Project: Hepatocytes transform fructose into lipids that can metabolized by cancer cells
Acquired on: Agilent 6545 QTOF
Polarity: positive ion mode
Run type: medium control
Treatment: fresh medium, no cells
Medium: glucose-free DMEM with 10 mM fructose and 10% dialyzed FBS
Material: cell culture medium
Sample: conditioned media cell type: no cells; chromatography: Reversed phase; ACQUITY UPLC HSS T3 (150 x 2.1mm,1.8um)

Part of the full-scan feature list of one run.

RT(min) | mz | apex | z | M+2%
23.66 | 796.7 | 6.2e2 | 1 | -
23.66 | 893.7 | 2.9e2 | - | -
23.67 | 827.7 | 5.1e2 | 1 | -
23.67 | 1157.0 | 4.9e2 | 1 | -
23.68 | 792.6 | 3.6e2 | - | -
23.69 | 700.4 | 2.9e2 | - | -
23.70 | 892.8 | 6.6e2 | 1 | -
23.71 | 918.8 | 6.3e2 | 1 | -
23.71 | 853.7 | 5.7e2 | - | -
23.72 | 944.9 | 6.2e2 | 1 | -
23.74 | 371.2 | 2.7e2 | - | -
23.74 | 932.9 | 2.4e2 | - | -
23.75 | 879.7 | 5.4e2 | - | -
23.75 | 970.9 | 4.6e2 | - | -
23.75 | 810.7 | 3.7e2 | - | -
23.75 | 663.5 | 2.6e2 | - | -
23.76 | 1350.4 | 4.7e2 | 1 | -
23.77 | 905.8 | 4.5e2 | - | -
23.77 | 482.4 | 3.7e2 | - | -
23.78 | 792.6 | 3.8e2 | - | -
23.79 | 810.7 | 4.7e2 | - | -
23.79 | 529.4 | 4.6e2 | - | -
23.79 | 678.5 | 2.9e2 | - | -
23.79 | 880.8 | 2.9e2 | - | -
23.80 | 836.7 | 4.1e2 | - | -
23.80 | 257.1 | 3.0e2 | - | -
23.80 | 744.5 | 3.2e2 | - | -
23.80 | 908.6 | 3.0e2 | - | -
23.83 | 805.5 | 2.5e2 | - | -
23.84 | 820.5 | 3.4e2 | - | -
23.85 | 836.8 | 5.3e2 | 1 | -
23.85 | 906.8 | 3.5e2 | - | -
23.86 | 862.8 | 4.0e2 | - | -
23.91 | 1425.4 | 4.9e2 | 1 | -
23.91 | 1451.4 | 4.7e2 | - | -
23.92 | 1428.4 | 3.3e2 | - | -
23.93 | 952.6 | 2.8e2 | - | -
23.94 | 371.2 | 3.5e2 | - | -
23.95 | 482.4 | 3.0e2 | - | -
23.96 | 688.6 | 4.9e2 | - | -
